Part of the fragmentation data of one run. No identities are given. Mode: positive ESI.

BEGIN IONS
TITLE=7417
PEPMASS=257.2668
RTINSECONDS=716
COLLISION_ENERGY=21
67.049 8
98.898 7
152.907 8
194.009 8
195.012 27
196.005 19
198.213 7
257.267 999
END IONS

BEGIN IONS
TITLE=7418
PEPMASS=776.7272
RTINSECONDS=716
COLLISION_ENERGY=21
102.128 999
340.886 47
742.155 53
766.160 45
776.729 64
END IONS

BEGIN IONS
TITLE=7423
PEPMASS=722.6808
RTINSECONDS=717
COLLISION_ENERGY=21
92.953 70
103.850 68
157.800 66
271.213 67
274.253 77
305.832 72
353.245 198
354.249 230
421.116 65
495.266 289
551.328 729
607.391 974
663.452 999
664.456 171
END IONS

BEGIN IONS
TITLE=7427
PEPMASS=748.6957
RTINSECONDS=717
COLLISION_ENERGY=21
88.112 999
102.128 461
184.073 608
215.782 462
253.308 400
280.300 482
495.166 510
498.050 376
513.054 487
748.705 554
END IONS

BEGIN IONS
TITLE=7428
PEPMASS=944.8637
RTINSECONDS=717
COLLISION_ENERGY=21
102.128 72
321.190 46
663.196 45
786.112 45
944.865 999
END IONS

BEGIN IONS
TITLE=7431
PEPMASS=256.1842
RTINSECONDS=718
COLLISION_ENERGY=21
125.107 8
194.009 51
256.184 999
END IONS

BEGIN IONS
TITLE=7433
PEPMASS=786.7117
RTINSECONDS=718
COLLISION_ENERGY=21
88.112 999
160.915 129
184.073 930
199.175 125
204.910 120
257.719 117
435.788 146
786.710 242
END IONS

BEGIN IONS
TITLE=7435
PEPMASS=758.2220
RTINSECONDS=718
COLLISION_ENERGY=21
149.045 85
184.073 57
221.085 61
225.044 51
239.095 47
281.051 98
299.062 231
341.018 51
355.070 106
359.029 103
415.037 98
429.089 124
503.107 87
758.222 999
END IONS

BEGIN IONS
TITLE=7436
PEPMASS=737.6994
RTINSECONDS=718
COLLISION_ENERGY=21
85.873 93
88.112 999
89.115 108
128.135 87
293.989 89
377.804 88
472.382 86
504.962 98
527.692 92
552.333 179
608.393 117
658.544 81
664.459 143
731.802 102
END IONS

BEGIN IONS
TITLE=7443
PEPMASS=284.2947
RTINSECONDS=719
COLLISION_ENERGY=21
284.056 15
284.295 999
END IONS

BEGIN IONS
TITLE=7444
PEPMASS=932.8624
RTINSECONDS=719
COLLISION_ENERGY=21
102.128 999
388.868 30
932.863 659
END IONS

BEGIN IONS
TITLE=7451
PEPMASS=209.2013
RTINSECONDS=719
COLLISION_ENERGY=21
149.023 42
167.034 5
209.201 999
END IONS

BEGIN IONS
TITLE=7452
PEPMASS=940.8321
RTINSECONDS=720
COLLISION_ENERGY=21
161.796 35
237.781 39
470.407 42
853.564 44
940.832 999
END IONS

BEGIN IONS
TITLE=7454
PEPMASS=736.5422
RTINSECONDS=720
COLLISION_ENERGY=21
88.112 315
106.891 31
229.787 24
265.084 27
338.950 34
360.010 32
495.266 31
551.328 85
607.394 142
626.201 32
663.455 175
736.542 999
END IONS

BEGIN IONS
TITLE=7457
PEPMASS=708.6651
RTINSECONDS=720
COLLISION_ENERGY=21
76.876 649
111.900 612
202.090 999
268.010 627
359.437 862
403.892 716
438.934 801
549.942 676
END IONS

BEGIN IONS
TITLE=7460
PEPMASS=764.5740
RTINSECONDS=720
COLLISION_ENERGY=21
102.128 999
764.574 360
END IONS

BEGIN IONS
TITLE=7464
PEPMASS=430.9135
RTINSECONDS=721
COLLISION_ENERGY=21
58.047 30
60.081 82
64.978 124
98.984 42
158.964 999
430.913 146
END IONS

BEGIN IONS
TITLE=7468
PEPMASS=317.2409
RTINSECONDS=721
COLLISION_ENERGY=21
102.128 999
191.805 130
273.847 121
302.354 136
304.253 120
END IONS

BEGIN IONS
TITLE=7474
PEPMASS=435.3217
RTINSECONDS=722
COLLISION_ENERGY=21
82.031 208
118.063 171
263.146 189
317.335 173
435.326 999
END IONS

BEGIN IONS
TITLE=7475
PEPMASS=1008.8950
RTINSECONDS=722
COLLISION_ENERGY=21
145.016 57
183.809 55
315.275 55
387.179 61
425.688 53
856.152 64
885.965 60
1008.896 999
END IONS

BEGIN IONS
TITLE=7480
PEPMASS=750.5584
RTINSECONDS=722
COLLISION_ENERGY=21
88.112 999
102.128 30
750.558 577
END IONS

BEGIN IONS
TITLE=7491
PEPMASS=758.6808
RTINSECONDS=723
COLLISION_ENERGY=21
149.045 488
184.073 276
221.085 208
281.051 492
299.062 999
300.063 138
341.017 190
355.069 498
359.029 500
415.036 449
416.038 183
429.087 480
503.107 398
758.681 978
END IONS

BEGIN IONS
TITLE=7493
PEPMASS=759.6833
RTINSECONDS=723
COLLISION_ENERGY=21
149.045 321
184.073 822
221.085 277
281.051 322
282.052 358
299.062 999
300.061 633
301.060 406
359.029 514
415.037 435
429.088 346
430.091 574
504.109 495
759.684 965
END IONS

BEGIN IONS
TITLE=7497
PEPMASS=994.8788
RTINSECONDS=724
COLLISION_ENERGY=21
111.865 103
156.937 100
298.118 108
472.920 114
994.876 999
END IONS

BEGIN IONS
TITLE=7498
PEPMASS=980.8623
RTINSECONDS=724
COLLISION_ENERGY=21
110.077 77
132.148 95
211.899 81
560.240 90
746.434 81
766.023 90
980.871 999
END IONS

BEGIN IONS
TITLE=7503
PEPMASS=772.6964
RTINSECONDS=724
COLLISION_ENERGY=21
132.063 280
184.074 368
221.085 267
307.191 261
727.364 256
772.696 999
END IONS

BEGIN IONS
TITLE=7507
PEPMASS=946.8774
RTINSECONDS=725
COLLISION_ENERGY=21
102.128 999
369.226 31
483.875 32
772.204 32
946.879 444
END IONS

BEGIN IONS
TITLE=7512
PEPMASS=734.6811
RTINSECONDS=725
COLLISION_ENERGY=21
114.073 317
184.074 427
241.988 248
334.263 273
734.682 999
END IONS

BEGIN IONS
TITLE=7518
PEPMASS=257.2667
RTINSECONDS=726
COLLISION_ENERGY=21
92.954 8
123.166 8
158.109 8
164.943 7
191.928 8
195.012 19
234.029 9
250.288 9
257.267 999
END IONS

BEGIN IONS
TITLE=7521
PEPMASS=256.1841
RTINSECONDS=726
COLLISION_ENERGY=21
88.076 6
125.107 6
194.009 46
256.184 999
END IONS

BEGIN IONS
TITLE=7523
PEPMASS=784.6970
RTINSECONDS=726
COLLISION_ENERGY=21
102.128 345
113.009 269
116.017 257
184.072 374
195.153 272
298.056 287
332.922 299
410.240 293
752.534 297
784.696 999
END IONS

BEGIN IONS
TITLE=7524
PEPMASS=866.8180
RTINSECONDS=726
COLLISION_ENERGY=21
226.046 14
406.142 14
411.926 15
866.817 999
END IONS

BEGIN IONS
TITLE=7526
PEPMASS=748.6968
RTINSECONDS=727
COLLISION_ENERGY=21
144.001 502
291.882 535
333.275 545
379.260 999
380.265 811
614.919 534
742.069 694
748.693 645
END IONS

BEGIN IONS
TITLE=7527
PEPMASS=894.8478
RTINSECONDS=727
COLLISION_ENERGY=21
163.051 30
254.290 44
334.272 39
462.964 34
471.785 31
625.874 33
894.850 999
END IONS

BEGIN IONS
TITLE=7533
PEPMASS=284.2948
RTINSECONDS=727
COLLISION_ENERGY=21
88.076 5
284.295 999
END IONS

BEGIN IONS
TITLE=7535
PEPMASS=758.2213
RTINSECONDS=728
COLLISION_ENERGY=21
149.045 64
184.073 111
221.084 54
225.043 58
239.095 73
281.051 161
299.062 332
341.018 58
355.071 124
359.028 170
415.037 150
429.090 124
503.107 103
758.222 999
END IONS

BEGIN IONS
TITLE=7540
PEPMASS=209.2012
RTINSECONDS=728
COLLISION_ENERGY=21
149.023 39
167.034 8
209.201 999
END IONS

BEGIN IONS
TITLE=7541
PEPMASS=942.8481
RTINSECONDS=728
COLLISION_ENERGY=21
356.800 37
407.488 30
604.513 36
806.977 34
942.848 999
END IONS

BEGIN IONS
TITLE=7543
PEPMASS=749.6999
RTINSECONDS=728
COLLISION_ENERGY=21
88.112 999
END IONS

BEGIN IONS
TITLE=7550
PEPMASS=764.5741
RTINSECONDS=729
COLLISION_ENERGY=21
102.128 999
764.573 352
END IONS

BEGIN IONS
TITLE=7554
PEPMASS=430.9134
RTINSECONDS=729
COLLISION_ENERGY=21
56.000 32
60.081 80
64.977 106
98.984 67
158.964 999
190.138 31
430.916 235
END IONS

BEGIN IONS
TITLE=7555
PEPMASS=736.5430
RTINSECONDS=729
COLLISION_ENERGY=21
187.104 25
484.854 30
529.324 32
551.328 120
607.391 107
612.352 32
663.454 168
736.542 999
END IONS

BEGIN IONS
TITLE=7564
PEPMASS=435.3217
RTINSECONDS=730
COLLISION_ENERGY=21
66.051 306
80.095 374
118.058 296
160.086 279
333.985 399
375.959 304
399.926 320
406.691 334
435.326 999
END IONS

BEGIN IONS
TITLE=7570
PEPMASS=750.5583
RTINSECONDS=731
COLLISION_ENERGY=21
88.112 999
750.558 516
END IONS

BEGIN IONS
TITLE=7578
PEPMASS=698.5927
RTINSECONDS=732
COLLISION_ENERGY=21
74.096 35
203.788 8
221.085 22
225.044 22
239.096 18
295.103 22
299.061 14
311.337 9
313.117 9
329.245 62
330.249 52
369.122 14
593.872 8
698.592 999
END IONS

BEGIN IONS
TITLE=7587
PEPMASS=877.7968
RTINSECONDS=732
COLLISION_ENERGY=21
95.085 26
97.101 26
187.135 19
203.085 71
265.253 27
577.518 334
578.522 580
603.535 120
604.538 235
877.803 999
END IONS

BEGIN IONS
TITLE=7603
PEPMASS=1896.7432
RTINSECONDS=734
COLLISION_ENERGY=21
279.230 155
647.573 999
648.577 460
1272.159 392
1273.162 705
1274.160 59
END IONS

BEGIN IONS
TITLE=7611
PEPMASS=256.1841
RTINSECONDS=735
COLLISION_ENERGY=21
88.076 8
125.107 7
194.009 55
256.184 999
END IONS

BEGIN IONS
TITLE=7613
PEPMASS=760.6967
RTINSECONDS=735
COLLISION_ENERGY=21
149.045 63
158.964 61
184.073 999
221.085 85
281.052 71
299.062 230
301.062 65
355.071 117
357.069 68
361.027 96
415.036 65
417.035 96
505.106 147
760.695 488
END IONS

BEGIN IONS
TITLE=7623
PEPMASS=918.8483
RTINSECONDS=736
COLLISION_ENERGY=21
838.344 5
918.849 999
END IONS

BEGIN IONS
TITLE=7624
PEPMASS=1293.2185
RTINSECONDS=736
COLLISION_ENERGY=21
161.132 47
215.180 34
243.210 30
369.352 999
370.355 453
668.633 142
669.638 125
END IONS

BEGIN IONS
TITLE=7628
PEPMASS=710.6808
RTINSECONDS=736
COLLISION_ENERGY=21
102.128 236
138.017 158
232.803 161
424.113 200
443.982 180
464.566 175
676.444 215
710.679 999
END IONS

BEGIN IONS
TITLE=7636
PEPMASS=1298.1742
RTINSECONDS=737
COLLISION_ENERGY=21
234.952 33
305.246 126
306.248 34
647.572 76
648.576 60
673.589 999
674.592 953
675.593 33
END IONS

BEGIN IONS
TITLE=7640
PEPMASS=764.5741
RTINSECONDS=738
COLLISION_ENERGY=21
102.128 999
764.574 345
END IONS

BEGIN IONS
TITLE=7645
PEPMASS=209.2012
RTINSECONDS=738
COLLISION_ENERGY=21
149.023 57
167.034 10
209.201 999
END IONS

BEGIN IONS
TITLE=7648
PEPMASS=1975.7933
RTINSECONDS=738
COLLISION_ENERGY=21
305.245 104
673.589 999
674.592 527
1324.189 121
1325.193 266
END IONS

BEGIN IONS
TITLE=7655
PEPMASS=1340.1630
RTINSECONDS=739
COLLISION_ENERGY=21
580.406 36
689.563 999
690.566 55
765.599 34
1147.166 35
END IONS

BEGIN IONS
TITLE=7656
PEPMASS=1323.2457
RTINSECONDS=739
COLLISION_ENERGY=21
305.245 74
370.355 40
673.589 999
END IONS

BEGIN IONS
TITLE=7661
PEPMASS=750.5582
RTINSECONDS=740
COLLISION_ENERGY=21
88.112 999
750.558 619
END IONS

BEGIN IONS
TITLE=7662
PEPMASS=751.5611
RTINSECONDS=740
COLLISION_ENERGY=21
88.112 999
89.115 106
751.561 652
END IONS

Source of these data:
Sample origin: Homo sapiens; human cytomegalovirus
MS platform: Thermo Orbitrap Exploris 240
Sample: material: cultured primary fibroblast cells; treatment: HCMV infection with vehicle (water); strain: primary human foreskin fibroblasts (HFF); time: 72 hours post infection; method: positive mode, reversed phase C18; sample source: Primary human fibroblast cells (HFF)
Study: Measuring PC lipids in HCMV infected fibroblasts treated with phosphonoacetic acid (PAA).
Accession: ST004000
